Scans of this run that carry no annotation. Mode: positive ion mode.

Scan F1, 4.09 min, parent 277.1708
• [120.0838, 12]
• [130.0509, 21]
• [147.0773, 22]
• [169.1330, 29]
• [183.1496, 68]
• [197.1285, 14]
• [211.1439, 100]
• [212.1474, 13]
• [227.1030, 21]
• [244.1296, 34]

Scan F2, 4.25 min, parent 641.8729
• [147.0774, 11]
• [173.1287, 6]
• [201.1227, 4]
• [226.1194, 4]
• [227.1035, 5]
• [244.1294, 100]
• [245.1304, 12]
• [329.1819, 12]
• [440.2513, 4]
• [472.2399, 6]

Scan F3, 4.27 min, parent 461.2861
• [110.0730, 62]
• [178.1342, 32]
• [183.1490, 13]
• [206.1291, 8]
• [211.1429, 7]
• [223.1553, 100]
• [224.1582, 12]
• [251.1502, 54]
• [252.1538, 7]
• [330.1907, 7]

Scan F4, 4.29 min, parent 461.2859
• [110.0729, 60]
• [178.1347, 31]
• [183.1498, 12]
• [206.1283, 8]
• [211.1444, 6]
• [223.1553, 100]
• [224.1584, 12]
• [251.1500, 57]
• [252.1541, 7]
• [330.1921, 7]

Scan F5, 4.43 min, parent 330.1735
• [120.0825, 24]
• [141.1029, 17]
• [143.1189, 24]
• [148.0614, 14]
• [169.0977, 24]
• [171.1131, 30]
• [217.1338, 100]
• [218.1369, 16]
• [245.1138, 97]
• [268.1651, 23]

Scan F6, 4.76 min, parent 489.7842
• [173.1290, 50]
• [226.1185, 49]
• [229.1546, 100]
• [230.1581, 14]
• [326.2065, 66]
• [327.2102, 12]
• [340.1610, 70]
• [341.1642, 13]
• [425.2495, 16]
• [453.2450, 30]

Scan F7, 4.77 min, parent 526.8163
• [155.0823, 6]
• [183.1500, 4]
• [229.1545, 100]
• [230.1583, 11]
• [313.6925, 6]
• [376.2195, 5]
• [398.7447, 4]
• [441.7639, 10]
• [442.2646, 5]
• [526.8169, 5]

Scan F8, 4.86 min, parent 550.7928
• [136.0770, 14]
• [183.1500, 12]
• [213.0872, 14]
• [217.1337, 12]
• [230.1135, 100]
• [231.1167, 10]
• [235.1442, 17]
• [245.1287, 10]
• [337.2223, 30]
• [365.2172, 24]

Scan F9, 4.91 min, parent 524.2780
• [171.1498, 69]
• [199.1444, 30]
• [245.1143, 47]
• [263.1377, 16]
• [376.6829, 38]
• [377.1846, 15]
• [425.2098, 100]
• [425.7110, 36]
• [426.2126, 14]
• [508.2372, 17]

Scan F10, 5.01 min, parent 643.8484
• [166.0534, 25]
• [199.1083, 28]
• [227.1025, 55]
• [229.1546, 29]
• [244.1293, 89]
• [342.1808, 24]
• [344.1803, 100]
• [455.2642, 33]
• [583.3228, 65]
• [584.3282, 24]

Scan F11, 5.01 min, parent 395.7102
• [116.0730, 25]
• [120.0823, 47]
• [136.0771, 77]
• [155.0817, 75]
• [217.1323, 100]
• [229.1555, 89]
• [233.1288, 72]
• [245.1289, 96]
• [261.1219, 76]
• [302.1499, 30]

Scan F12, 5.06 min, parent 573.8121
• [171.1497, 46]
• [199.1444, 21]
• [227.1027, 15]
• [344.1817, 24]
• [426.2171, 33]
• [426.7191, 15]
• [455.2632, 12]
• [474.7437, 100]
• [475.2449, 50]
• [475.7464, 18]

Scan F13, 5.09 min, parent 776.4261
• [230.1138, 12]
• [245.1130, 100]
• [246.1159, 11]
• [331.1607, 9]
• [583.3242, 24]
• [584.3272, 10]
• [626.3486, 9]
• [707.4075, 12]
• [725.4200, 29]
• [726.4209, 11]

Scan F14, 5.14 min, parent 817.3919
• [228.1701, 13]
• [244.1296, 32]
• [482.1862, 13]
• [629.2427, 55]
• [630.2463, 17]
• [680.3971, 13]
• [727.2189, 100]
• [728.2226, 32]
• [808.4939, 15]
• [817.3947, 22]

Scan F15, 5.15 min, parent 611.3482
• [169.1343, 6]
• [197.1287, 15]
• [245.1131, 100]
• [246.1159, 13]
• [296.1961, 18]
• [342.1802, 10]
• [395.2639, 9]
• [455.2639, 10]
• [583.3232, 18]
• [584.3264, 6]

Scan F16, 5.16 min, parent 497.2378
• [116.0721, 100]
• [136.0763, 56]
• [183.1492, 24]
• [185.0563, 21]
• [230.0776, 43]
• [233.1285, 53]
• [247.1038, 29]
• [261.1229, 29]
• [266.1131, 19]
• [358.1342, 66]

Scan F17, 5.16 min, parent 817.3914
• [229.1548, 15]
• [230.1127, 14]
• [244.1289, 74]
• [245.1182, 17]
• [629.2398, 50]
• [630.2415, 14]
• [680.3950, 17]
• [727.2189, 100]
• [728.2239, 28]
• [817.3923, 14]

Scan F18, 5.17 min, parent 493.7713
• [116.0723, 100]
• [136.0769, 82]
• [183.1504, 45]
• [230.0783, 37]
• [233.1286, 35]
• [235.1452, 38]
• [245.1279, 36]
• [337.2223, 46]
• [358.1358, 41]
• [365.2152, 29]

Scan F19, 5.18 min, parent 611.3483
• [197.1282, 14]
• [199.1444, 16]
• [245.1135, 100]
• [246.1166, 12]
• [296.1965, 19]
• [342.1819, 12]
• [344.1803, 13]
• [395.2653, 9]
• [455.2621, 12]
• [583.3217, 23]

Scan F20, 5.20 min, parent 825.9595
• [227.1032, 21]
• [331.1599, 12]
• [344.1809, 100]
• [345.1843, 17]
• [583.3243, 30]
• [626.3496, 20]
• [707.4088, 25]
• [708.4061, 12]
• [725.4200, 65]
• [726.4227, 24]

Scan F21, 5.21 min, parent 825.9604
• [227.1033, 22]
• [230.1139, 16]
• [344.1812, 100]
• [345.1832, 17]
• [583.3226, 34]
• [626.3494, 18]
• [707.4084, 25]
• [708.4079, 13]
• [725.4189, 66]
• [726.4224, 24]

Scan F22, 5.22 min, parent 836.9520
• [227.1024, 19]
• [229.1539, 18]
• [230.1133, 57]
• [331.1601, 33]
• [344.1800, 100]
• [345.1811, 19]
• [583.3270, 19]
• [707.4061, 18]
• [725.4213, 48]
• [726.4205, 17]

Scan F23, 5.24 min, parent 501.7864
• [136.0765, 28]
• [155.0831, 23]
• [185.1649, 55]
• [213.1599, 30]
• [217.1337, 33]
• [229.1543, 100]
• [245.1285, 31]
• [286.1748, 27]
• [383.2281, 39]
• [399.2022, 18]

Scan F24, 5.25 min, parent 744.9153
• [169.1341, 35]
• [229.1544, 100]
• [230.1580, 13]
• [338.1334, 30]
• [409.2072, 36]
• [437.2019, 67]
• [438.2052, 17]
• [550.2859, 23]
• [624.8775, 13]
• [625.3781, 12]

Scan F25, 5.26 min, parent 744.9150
• [169.1340, 38]
• [197.1280, 13]
• [229.1544, 100]
• [230.1575, 13]
• [338.1337, 33]
• [409.2070, 38]
• [437.2018, 67]
• [438.2051, 16]
• [550.2861, 23]
• [624.8771, 15]

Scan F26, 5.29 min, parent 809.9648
• [200.1402, 2]
• [228.1341, 2]
• [263.1379, 14]
• [264.1417, 2]
• [360.1908, 100]
• [361.1930, 20]
• [362.1969, 3]
• [459.2591, 4]
• [638.3508, 3]

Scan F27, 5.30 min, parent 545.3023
• [155.0813, 17]
• [173.1288, 52]
• [201.1236, 66]
• [217.1324, 15]
• [229.1541, 100]
• [245.1262, 20]
• [263.1365, 22]
• [286.1758, 25]
• [300.1910, 20]
• [383.2270, 42]

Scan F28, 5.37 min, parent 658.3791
• [211.1439, 9]
• [245.1138, 100]
• [246.1157, 9]
• [332.1448, 34]
• [342.1818, 20]
• [344.1812, 9]
• [455.2650, 13]
• [583.3223, 30]
• [584.3262, 10]
• [655.3907, 12]

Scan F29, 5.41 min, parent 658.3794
• [185.0926, 10]
• [211.1451, 11]
• [229.1546, 20]
• [245.1142, 100]
• [246.1148, 11]
• [332.1436, 52]
• [342.1805, 20]
• [455.2651, 17]
• [583.3240, 34]
• [584.3261, 13]

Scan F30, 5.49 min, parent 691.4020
• [215.1392, 100]
• [227.1022, 27]
• [272.1589, 60]
• [280.1651, 18]
• [344.1811, 53]
• [385.2414, 21]
• [393.2475, 33]
• [421.2418, 33]
• [478.2644, 52]
• [583.3229, 37]

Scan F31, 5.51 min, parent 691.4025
• [199.1074, 34]
• [215.1395, 97]
• [227.1039, 50]
• [272.1607, 57]
• [342.1819, 30]
• [344.1809, 100]
• [455.2638, 33]
• [478.2639, 43]
• [583.3190, 77]
• [584.3240, 31]

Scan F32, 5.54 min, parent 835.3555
• [215.1404, 12]
• [244.1652, 100]
• [336.1907, 15]
• [380.1812, 17]
• [511.2202, 16]
• [755.3423, 35]
• [756.3460, 16]
• [773.3527, 80]
• [774.3565, 34]
• [835.3571, 32]

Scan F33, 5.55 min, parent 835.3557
• [226.1540, 18]
• [244.1655, 100]
• [245.1130, 18]
• [336.1911, 16]
• [380.1808, 18]
• [755.3419, 36]
• [756.3479, 18]
• [773.3555, 96]
• [774.3594, 28]
• [835.3548, 36]

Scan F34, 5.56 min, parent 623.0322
• [393.9703, 18]
• [413.9762, 12]
• [415.9728, 10]
• [455.9873, 19]
• [475.9930, 19]
• [477.9880, 35]
• [540.0056, 100]
• [541.0072, 11]
• [558.0176, 32]
• [623.0311, 97]

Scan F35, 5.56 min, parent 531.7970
• [169.1339, 11]
• [183.1144, 23]
• [215.1390, 100]
• [216.1420, 8]
• [229.1552, 40]
• [272.1569, 9]
• [275.1747, 15]
• [308.1960, 9]
• [409.2422, 10]
• [462.2701, 9]

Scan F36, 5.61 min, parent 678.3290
• [167.0837, 8]
• [183.1492, 9]
• [199.0713, 23]
• [212.1034, 17]
• [229.1548, 100]
• [230.1583, 16]
• [244.1311, 11]
• [270.1078, 12]
• [440.2491, 17]
• [534.2194, 22]

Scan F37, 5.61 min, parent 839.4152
• [229.1549, 21]
• [245.1138, 49]
• [284.1244, 100]
• [369.2140, 27]
• [397.2080, 75]
• [398.2122, 15]
• [496.2723, 32]
• [583.3205, 18]
• [643.3300, 64]
• [644.3325, 18]

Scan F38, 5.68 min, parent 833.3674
• [136.0766, 16]
• [185.0936, 10]
• [225.1227, 9]
• [229.1553, 9]
• [260.1234, 100]
• [261.1271, 13]
• [340.1505, 33]
• [383.1921, 20]
• [411.1871, 52]
• [574.2551, 8]

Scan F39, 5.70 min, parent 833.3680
• [136.0779, 15]
• [185.0928, 11]
• [215.1395, 10]
• [229.1523, 12]
• [260.1239, 100]
• [261.1280, 14]
• [326.2029, 9]
• [340.1511, 32]
• [383.1943, 16]
• [411.1877, 38]

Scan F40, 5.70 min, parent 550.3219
• [144.1037, 5]
• [181.0976, 14]
• [183.1509, 17]
• [209.0915, 8]
• [217.1337, 6]
• [226.1186, 8]
• [229.1545, 100]
• [230.1561, 9]
• [245.1162, 9]
• [342.2383, 10]

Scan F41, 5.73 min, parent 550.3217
• [120.0821, 9]
• [144.1043, 11]
• [181.0973, 13]
• [183.1506, 13]
• [211.1451, 9]
• [217.1330, 11]
• [226.1208, 12]
• [229.1551, 100]
• [230.1577, 17]
• [245.1166, 11]

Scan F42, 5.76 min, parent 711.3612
• [229.1540, 14]
• [278.1484, 12]
• [323.1717, 20]
• [331.1606, 21]
• [391.2350, 10]
• [428.2136, 100]
• [429.2184, 26]
• [599.3192, 11]
• [673.3367, 19]
• [698.3861, 16]

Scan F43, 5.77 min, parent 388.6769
• [136.0765, 65]
• [185.0920, 11]
• [197.1282, 87]
• [198.1306, 9]
• [203.1029, 100]
• [204.1056, 10]
• [225.1236, 45]
• [229.1160, 7]
• [340.1501, 54]
• [341.1527, 8]

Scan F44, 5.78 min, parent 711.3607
• [212.1400, 10]
• [226.1201, 10]
• [229.1548, 19]
• [323.1715, 23]
• [331.1601, 27]
• [428.2128, 100]
• [429.2155, 24]
• [599.3175, 12]
• [673.3351, 18]
• [698.3845, 17]

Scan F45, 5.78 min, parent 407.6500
• [136.0798, 13]
• [197.1285, 100]
• [225.1225, 20]
• [231.1167, 12]
• [293.1451, 16]
• [307.1603, 13]
• [342.1352, 24]
• [364.1348, 33]
• [406.1272, 16]
• [407.6529, 20]

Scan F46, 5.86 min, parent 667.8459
• [229.1554, 9]
• [244.1294, 61]
• [245.1316, 12]
• [278.1472, 8]
• [341.1818, 100]
• [342.1840, 21]
• [395.2306, 8]
• [526.2697, 10]
• [599.3181, 12]
• [665.3246, 11]

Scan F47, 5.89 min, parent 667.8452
• [120.0829, 9]
• [147.0777, 10]
• [229.1535, 10]
• [244.1298, 58]
• [245.1276, 10]
• [341.1809, 100]
• [342.1827, 21]
• [526.2725, 10]
• [599.3198, 12]
• [665.3257, 10]

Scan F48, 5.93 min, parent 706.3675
• [230.1134, 100]
• [231.1170, 14]
• [312.1543, 13]
• [337.2242, 24]
• [365.2166, 25]
• [383.2291, 29]
• [411.2214, 37]
• [574.2853, 11]
• [594.3232, 19]
• [609.3394, 15]

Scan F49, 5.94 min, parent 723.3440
• [212.1034, 19]
• [229.1545, 100]
• [230.1589, 13]
• [289.1019, 15]
• [360.1387, 16]
• [439.2893, 14]
• [440.2501, 37]
• [441.2510, 8]
• [534.2195, 23]
• [647.3008, 8]

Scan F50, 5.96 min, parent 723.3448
• [212.1038, 22]
• [229.1552, 100]
• [230.1579, 12]
• [289.1039, 18]
• [360.1408, 17]
• [439.2904, 11]
• [440.2498, 38]
• [441.2552, 8]
• [534.2197, 20]
• [647.3027, 8]

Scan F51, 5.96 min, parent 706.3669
• [229.1560, 17]
• [230.1137, 100]
• [244.1281, 12]
• [337.2216, 28]
• [365.2177, 26]
• [366.2184, 11]
• [383.2290, 36]
• [411.2231, 35]
• [594.3226, 18]
• [609.3443, 18]

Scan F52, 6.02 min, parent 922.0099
• [136.0763, 7]
• [187.1056, 11]
• [215.1408, 7]
• [229.1550, 9]
• [296.1214, 9]
• [314.1328, 10]
• [344.1845, 5]
• [395.1970, 16]
• [413.2062, 6]
• [922.0121, 100]

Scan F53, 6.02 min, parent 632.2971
• [104.0536, 7]
• [167.0829, 8]
• [201.1215, 6]
• [211.0711, 10]
• [211.1078, 17]
• [229.0978, 9]
• [229.1557, 100]
• [230.1577, 15]
• [255.0995, 12]
• [263.1054, 13]

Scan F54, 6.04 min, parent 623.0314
• [393.9704, 22]
• [413.9739, 17]
• [415.9718, 12]
• [455.9864, 22]
• [475.9937, 25]
• [477.9887, 38]
• [540.0059, 96]
• [541.0084, 14]
• [558.0165, 36]
• [623.0317, 100]

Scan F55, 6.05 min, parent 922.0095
• [197.1277, 4]
• [215.1378, 4]
• [229.1567, 11]
• [244.1295, 8]
• [245.1168, 4]
• [326.2091, 5]
• [532.2711, 8]
• [533.2761, 4]
• [583.3216, 6]
• [922.0107, 100]

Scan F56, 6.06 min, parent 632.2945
• [120.0857, 8]
• [167.0814, 10]
• [183.1464, 11]
• [184.0758, 8]
• [211.1076, 15]
• [229.0961, 26]
• [229.1224, 11]
• [229.1546, 100]
• [230.1559, 15]
• [255.0970, 18]

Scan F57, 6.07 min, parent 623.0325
• [393.9705, 19]
• [413.9747, 11]
• [415.9695, 11]
• [455.9863, 15]
• [475.9917, 18]
• [477.9894, 36]
• [540.0060, 91]
• [541.0082, 11]
• [558.0176, 30]
• [623.0319, 100]

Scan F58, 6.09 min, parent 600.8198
• [136.0782, 16]
• [217.1349, 20]
• [229.1544, 68]
• [245.1305, 27]
• [247.1175, 15]
• [286.1755, 31]
• [360.1939, 16]
• [383.2281, 100]
• [384.2334, 19]
• [411.2238, 28]

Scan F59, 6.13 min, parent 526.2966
• [120.0838, 9]
• [197.1639, 27]
• [225.1577, 18]
• [245.1129, 100]
• [246.1108, 12]
• [342.1800, 38]
• [427.2730, 11]
• [455.2650, 19]
• [456.2659, 9]
• [472.2907, 9]

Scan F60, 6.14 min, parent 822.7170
• [186.0780, 17]
• [197.0440, 17]
• [204.0872, 34]
• [229.1545, 45]
• [244.1308, 18]
• [274.0910, 100]
• [275.0947, 14]
• [292.1006, 34]
• [360.1895, 30]
• [383.2270, 39]

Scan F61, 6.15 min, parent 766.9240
• [227.1023, 22]
• [344.1809, 100]
• [381.2137, 26]
• [409.2070, 74]
• [410.2100, 18]
• [508.2766, 85]
• [509.2811, 29]
• [583.3232, 55]
• [584.3265, 22]
• [607.3462, 31]

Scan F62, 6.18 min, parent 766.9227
• [227.1029, 28]
• [229.1549, 22]
• [344.1814, 89]
• [381.2107, 29]
• [409.2085, 68]
• [508.2768, 100]
• [509.2790, 26]
• [583.3206, 58]
• [584.3237, 22]
• [607.3483, 23]

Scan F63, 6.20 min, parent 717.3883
• [169.1331, 14]
• [245.1124, 100]
• [310.1393, 13]
• [381.2120, 20]
• [409.2062, 44]
• [455.2640, 13]
• [480.2795, 13]
• [508.2765, 45]
• [583.3231, 44]
• [584.3281, 14]

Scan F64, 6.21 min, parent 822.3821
• [212.1013, 16]
• [229.1539, 100]
• [274.0919, 51]
• [292.1031, 17]
• [440.2480, 57]
• [441.2520, 17]
• [491.1743, 38]
• [534.2188, 23]
• [562.2151, 23]
• [647.3041, 21]

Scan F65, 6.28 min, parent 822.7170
• [212.1034, 25]
• [229.1548, 100]
• [274.0936, 74]
• [275.1005, 26]
• [292.1021, 21]
• [383.2304, 36]
• [440.2492, 43]
• [473.1681, 23]
• [491.1779, 43]
• [562.2122, 26]

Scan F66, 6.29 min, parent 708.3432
• [212.1047, 16]
• [229.1553, 100]
• [230.1145, 13]
• [230.1603, 17]
• [241.0828, 45]
• [245.1127, 36]
• [259.0913, 28]
• [330.1297, 16]
• [440.2506, 36]
• [534.2180, 18]

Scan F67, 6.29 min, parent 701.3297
• [212.1013, 18]
• [229.1544, 100]
• [244.1329, 14]
• [245.0763, 19]
• [245.1146, 19]
• [316.1115, 31]
• [440.2518, 28]
• [534.2213, 23]
• [644.0098, 17]
• [647.3002, 16]

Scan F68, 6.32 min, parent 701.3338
• [167.0850, 12]
• [212.1044, 25]
• [229.1547, 100]
• [230.1615, 15]
• [245.0767, 20]
• [288.1163, 14]
• [316.1124, 42]
• [440.2489, 23]
• [534.2181, 23]
• [644.0135, 18]

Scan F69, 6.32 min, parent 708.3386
• [212.1052, 16]
• [229.1551, 100]
• [230.1598, 9]
• [241.0812, 20]
• [244.1308, 16]
• [259.0921, 16]
• [302.1372, 12]
• [330.1288, 17]
• [440.2489, 20]
• [534.2217, 18]

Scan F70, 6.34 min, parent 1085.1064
• [344.1807, 100]
• [345.1848, 23]
• [472.2398, 10]
• [583.3243, 28]
• [584.3243, 14]
• [638.3501, 14]
• [848.4462, 10]
• [926.4963, 28]
• [927.5062, 20]
• [1032.6267, 12]

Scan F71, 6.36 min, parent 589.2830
• [151.0524, 24]
• [183.1497, 31]
• [219.1113, 39]
• [229.1559, 90]
• [230.1104, 37]
• [236.1381, 61]
• [240.1338, 29]
• [286.1387, 28]
• [326.2083, 100]
• [327.2101, 26]

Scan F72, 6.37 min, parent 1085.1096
• [344.1826, 100]
• [345.1828, 19]
• [472.2372, 16]
• [583.3251, 29]
• [638.3525, 15]
• [848.4557, 11]
• [926.4971, 26]
• [927.5037, 15]
• [1032.6122, 12]
• [1033.6166, 10]

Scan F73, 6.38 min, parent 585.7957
• [183.1498, 14]
• [229.1538, 20]
• [230.1137, 100]
• [236.1387, 19]
• [261.1592, 15]
• [263.1382, 14]
• [289.1511, 17]
• [326.2064, 35]
• [337.2227, 38]
• [365.2158, 14]

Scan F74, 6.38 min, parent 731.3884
• [212.1023, 23]
• [229.1549, 41]
• [244.1301, 19]
• [245.1131, 100]
• [338.1385, 12]
• [344.1787, 16]
• [437.2064, 27]
• [440.2526, 20]
• [536.2693, 31]
• [583.3215, 21]

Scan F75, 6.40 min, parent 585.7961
• [211.1427, 20]
• [217.1317, 24]
• [229.1539, 31]
• [230.1135, 100]
• [231.1216, 29]
• [259.1170, 19]
• [261.1606, 19]
• [289.1516, 19]
• [326.2060, 40]
• [337.2244, 21]

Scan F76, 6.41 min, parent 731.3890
• [212.0995, 34]
• [229.1540, 56]
• [245.1128, 100]
• [384.2074, 30]
• [406.1941, 38]
• [437.2024, 20]
• [440.2493, 23]
• [455.2707, 26]
• [583.3268, 33]
• [584.3275, 21]

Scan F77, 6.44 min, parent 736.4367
• [229.1564, 4]
• [244.1316, 6]
• [251.1765, 2]
• [307.1265, 14]
• [406.1941, 100]
• [407.1952, 21]
• [408.2035, 3]

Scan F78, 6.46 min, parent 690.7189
• [212.1013, 20]
• [215.1378, 38]
• [229.1531, 100]
• [245.1131, 91]
• [246.1189, 21]
• [406.1937, 38]
• [440.2464, 21]
• [534.2267, 19]
• [583.3270, 34]
• [584.3302, 18]

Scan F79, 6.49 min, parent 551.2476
• [136.0741, 11]
• [251.1373, 30]
• [305.0917, 20]
• [323.0998, 21]
• [420.1531, 31]
• [438.1631, 69]
• [439.1645, 18]
• [505.2376, 18]
• [533.2339, 51]
• [551.2476, 100]

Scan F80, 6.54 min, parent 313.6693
• [116.0722, 12]
• [178.0637, 9]
• [183.1462, 5]
• [206.0565, 35]
• [207.0646, 4]
• [217.0788, 4]
• [243.0795, 6]
• [273.1342, 100]
• [274.1377, 17]
• [301.1310, 16]

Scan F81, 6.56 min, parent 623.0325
• [273.1335, 21]
• [393.9693, 23]
• [413.9760, 13]
• [415.9736, 15]
• [455.9857, 19]
• [475.9944, 23]
• [477.9891, 37]
• [540.0046, 100]
• [558.0154, 36]
• [623.0327, 92]

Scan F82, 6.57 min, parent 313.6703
• [116.0717, 25]
• [178.0622, 14]
• [188.0497, 5]
• [199.0880, 10]
• [200.1693, 7]
• [206.0570, 49]
• [273.0871, 6]
• [273.1333, 100]
• [274.1363, 15]
• [301.1295, 18]

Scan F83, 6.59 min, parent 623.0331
• [273.1342, 15]
• [393.9713, 20]
• [413.9774, 13]
• [455.9867, 18]
• [475.9928, 16]
• [477.9893, 31]
• [540.0059, 91]
• [541.0084, 12]
• [558.0159, 30]
• [623.0322, 100]

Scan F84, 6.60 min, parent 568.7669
• [169.1001, 28]
• [186.1240, 100]
• [201.1211, 52]
• [214.1201, 23]
• [229.1569, 19]
• [230.1118, 34]
• [284.1223, 73]
• [312.1608, 51]
• [369.2148, 32]
• [397.2061, 33]

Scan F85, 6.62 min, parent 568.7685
• [155.0848, 24]
• [186.1238, 100]
• [201.1248, 51]
• [214.1196, 37]
• [229.1545, 20]
• [284.1250, 66]
• [285.1309, 18]
• [312.1535, 28]
• [369.2108, 24]
• [397.2042, 39]

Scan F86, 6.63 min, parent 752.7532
• [227.1014, 43]
• [229.1163, 18]
• [229.1570, 39]
• [230.1121, 29]
• [244.1299, 26]
• [270.1446, 29]
• [342.1825, 25]
• [344.1828, 100]
• [583.3204, 21]
• [638.3623, 19]

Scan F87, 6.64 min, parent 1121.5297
• [244.1301, 10]
• [344.1831, 12]
• [366.2264, 8]
• [462.2631, 8]
• [560.2574, 10]
• [594.3212, 16]
• [595.3237, 11]
• [781.4658, 12]
• [926.4975, 11]
• [1121.5281, 100]

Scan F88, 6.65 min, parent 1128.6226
• [227.1019, 14]
• [245.1153, 14]
• [344.1814, 100]
• [345.1800, 18]
• [472.2392, 20]
• [583.3246, 22]
• [584.3242, 25]
• [926.5060, 43]
• [927.4962, 18]
• [928.5048, 11]

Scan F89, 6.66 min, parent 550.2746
• [155.0781, 15]
• [183.1500, 42]
• [229.1536, 15]
• [230.1133, 100]
• [231.1173, 22]
• [326.2052, 12]
• [337.2238, 47]
• [359.1665, 23]
• [365.2230, 22]
• [366.2141, 12]

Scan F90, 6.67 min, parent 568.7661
• [169.0972, 14]
• [186.1236, 100]
• [201.1240, 31]
• [214.1190, 25]
• [266.1486, 14]
• [284.1242, 81]
• [312.1530, 30]
• [369.2128, 19]
• [397.2090, 42]
• [496.2760, 12]

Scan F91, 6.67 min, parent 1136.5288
• [284.1259, 23]
• [344.1804, 26]
• [397.2042, 66]
• [496.2790, 43]
• [825.4329, 34]
• [826.4312, 23]
• [923.4165, 100]
• [924.4155, 41]
• [1038.5372, 27]
• [1136.5251, 82]

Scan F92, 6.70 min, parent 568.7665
• [141.1031, 12]
• [155.0833, 11]
• [169.0972, 18]
• [186.1241, 100]
• [201.1223, 36]
• [214.1198, 22]
• [284.1228, 62]
• [312.1545, 30]
• [369.2121, 19]
• [397.2072, 46]

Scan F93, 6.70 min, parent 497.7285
• [116.0720, 100]
• [136.0780, 65]
• [227.1461, 36]
• [233.1275, 36]
• [244.0979, 33]
• [248.0869, 37]
• [279.1379, 36]
• [337.2503, 34]
• [359.1162, 51]
• [462.2649, 52]

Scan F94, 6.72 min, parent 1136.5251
• [284.1245, 38]
• [397.2096, 40]
• [496.2767, 36]
• [610.3195, 34]
• [709.3946, 24]
• [825.4418, 71]
• [923.4164, 97]
• [924.4172, 47]
• [1038.5480, 27]
• [1136.5292, 100]

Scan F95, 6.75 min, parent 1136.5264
• [284.1224, 33]
• [397.2074, 53]
• [496.2754, 45]
• [709.3846, 33]
• [825.4380, 62]
• [826.4424, 28]
• [923.4122, 100]
• [924.4152, 48]
• [1038.5406, 28]
• [1136.5286, 83]

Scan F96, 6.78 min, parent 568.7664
• [141.1033, 13]
• [169.0975, 15]
• [186.1237, 100]
• [201.1232, 32]
• [214.1178, 20]
• [266.1487, 12]
• [284.1238, 64]
• [312.1552, 26]
• [369.2116, 24]
• [397.2075, 38]

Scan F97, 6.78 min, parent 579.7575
• [127.0876, 10]
• [141.1042, 10]
• [169.0976, 16]
• [186.1243, 100]
• [187.1261, 11]
• [208.1074, 9]
• [214.1175, 20]
• [215.1388, 10]
• [229.1571, 17]
• [284.1282, 13]

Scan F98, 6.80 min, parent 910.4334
• [229.1545, 26]
• [230.1147, 7]
• [244.1277, 10]
• [245.1077, 6]
• [462.2700, 7]
• [538.2751, 7]
• [560.2569, 9]
• [797.3502, 11]
• [907.3546, 8]
• [910.4334, 100]

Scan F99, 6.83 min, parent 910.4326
• [183.1516, 4]
• [204.0872, 4]
• [229.1474, 7]
• [230.1172, 5]
• [244.1291, 4]
• [428.2105, 5]
• [462.2606, 4]
• [797.3451, 12]
• [798.3502, 7]
• [910.4341, 100]

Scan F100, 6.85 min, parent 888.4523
• [155.0813, 9]
• [229.1556, 51]
• [230.1135, 22]
• [274.0923, 17]
• [286.1768, 17]
• [337.2277, 10]
• [359.1587, 26]
• [360.1661, 10]
• [383.2288, 100]
• [384.2324, 21]

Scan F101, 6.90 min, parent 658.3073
• [177.1138, 13]
• [215.1381, 12]
• [243.1307, 11]
• [244.1330, 12]
• [245.1131, 100]
• [246.1156, 13]
• [267.1341, 38]
• [284.1251, 10]
• [303.1778, 17]
• [560.2634, 26]

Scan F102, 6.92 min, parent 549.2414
• [147.0791, 9]
• [229.1546, 100]
• [230.1605, 13]
• [241.0816, 13]
• [244.0915, 25]
• [258.1107, 10]
• [355.1284, 14]
• [369.1453, 14]
• [374.1591, 17]
• [501.1998, 11]

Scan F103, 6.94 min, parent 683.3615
• [213.0877, 9]
• [229.1580, 3]
• [230.1143, 100]
• [231.1179, 10]
• [244.1286, 7]
• [245.1154, 3]
• [327.1971, 7]
• [355.1849, 11]
• [622.0286, 18]
• [623.0316, 5]

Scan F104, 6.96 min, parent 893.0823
• [186.0754, 18]
• [204.0863, 39]
• [229.1544, 26]
• [230.1140, 100]
• [231.1167, 20]
• [274.0927, 97]
• [275.0959, 16]
• [292.1038, 47]
• [344.1855, 46]
• [583.3216, 14]

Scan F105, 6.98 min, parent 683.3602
• [133.0609, 4]
• [213.0882, 8]
• [214.1092, 3]
• [229.1564, 6]
• [230.1134, 100]
• [231.1152, 11]
• [244.1299, 7]
• [327.1881, 5]
• [355.1829, 14]
• [622.0305, 31]

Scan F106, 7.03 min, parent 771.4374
• [199.1084, 6]
• [203.1053, 12]
• [213.1225, 100]
• [214.1263, 18]
• [229.1572, 9]
• [245.1100, 8]
• [312.1914, 6]
• [320.1588, 9]
• [411.1889, 7]
• [462.2684, 7]

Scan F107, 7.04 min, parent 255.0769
• [107.0522, 8]
• [181.0759, 89]
• [182.0828, 7]
• [197.1307, 8]
• [209.0700, 34]
• [210.0762, 9]
• [211.1024, 7]
• [227.0789, 100]
• [228.0820, 13]
• [229.0844, 8]

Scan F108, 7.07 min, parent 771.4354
• [203.1021, 22]
• [213.1241, 100]
• [214.1260, 18]
• [229.1521, 19]
• [244.1318, 12]
• [270.1530, 8]
• [320.1619, 8]
• [411.1869, 46]
• [574.2544, 13]
• [638.3571, 8]

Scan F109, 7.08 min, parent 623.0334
• [393.9704, 16]
• [413.9768, 11]
• [415.9724, 14]
• [455.9879, 19]
• [475.9932, 22]
• [477.9879, 38]
• [540.0051, 95]
• [541.0079, 11]
• [558.0153, 25]
• [623.0320, 100]

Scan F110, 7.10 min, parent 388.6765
• [136.0756, 66]
• [141.0674, 17]
• [159.0806, 15]
• [197.1312, 74]
• [198.1327, 11]
• [203.1029, 100]
• [225.1194, 29]
• [277.1362, 11]
• [305.1137, 11]
• [340.1536, 21]

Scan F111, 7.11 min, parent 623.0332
• [331.9539, 12]
• [393.9702, 17]
• [413.9755, 15]
• [415.9743, 13]
• [455.9871, 17]
• [475.9928, 19]
• [477.9877, 34]
• [540.0057, 90]
• [558.0152, 28]
• [623.0317, 100]

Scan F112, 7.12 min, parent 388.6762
• [129.0663, 10]
• [136.0766, 67]
• [159.0792, 32]
• [185.0912, 10]
• [197.1295, 80]
• [198.1339, 12]
• [203.1030, 100]
• [225.1215, 21]
• [340.1486, 17]
• [383.1926, 7]

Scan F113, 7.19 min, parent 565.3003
• [193.0968, 66]
• [213.0827, 10]
• [221.0931, 40]
• [226.1181, 25]
• [230.1130, 100]
• [231.1177, 9]
• [284.1289, 10]
• [339.2046, 9]
• [446.2020, 16]
• [468.2394, 15]

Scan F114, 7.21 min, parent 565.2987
• [186.1248, 17]
• [193.0985, 61]
• [194.1018, 10]
• [213.0847, 16]
• [221.0934, 30]
• [226.1134, 23]
• [229.1495, 10]
• [230.1149, 100]
• [339.1997, 10]
• [468.2453, 15]

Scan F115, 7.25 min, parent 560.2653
• [136.0781, 9]
• [170.0641, 8]
• [181.1008, 9]
• [217.1048, 7]
• [227.1083, 8]
• [229.1550, 10]
• [230.1065, 8]
• [486.2596, 8]
• [558.2420, 19]
• [560.2636, 100]

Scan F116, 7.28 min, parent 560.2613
• [120.0849, 7]
• [171.0683, 7]
• [184.0743, 8]
• [211.1433, 7]
• [227.1069, 10]
• [229.1536, 12]
• [245.1312, 11]
• [246.1068, 7]
• [558.2439, 10]
• [560.2627, 100]

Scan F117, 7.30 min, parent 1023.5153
• [229.1543, 10]
• [244.1303, 10]
• [245.1086, 20]
• [496.2758, 10]
• [560.2668, 32]
• [583.3204, 10]
• [595.3472, 10]
• [827.4264, 9]
• [910.4245, 10]
• [1023.5149, 100]

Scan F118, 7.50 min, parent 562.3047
• [199.1074, 11]
• [229.1546, 73]
• [230.1542, 10]
• [245.1222, 12]
• [295.1681, 17]
• [344.1794, 23]
• [375.2382, 11]
• [455.2628, 13]
• [486.2706, 12]
• [560.2581, 100]

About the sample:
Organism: Cutibacterium acnes
MS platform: maXis
Medium: BHI liquid medium
Strain: KPA171202
Material: culture supernatant XAD16 extract
Treatment: monoculture
Method: C18 reversed phase, ESI positive, maXis Q-TOF
Setting: anaerobic culture
Project: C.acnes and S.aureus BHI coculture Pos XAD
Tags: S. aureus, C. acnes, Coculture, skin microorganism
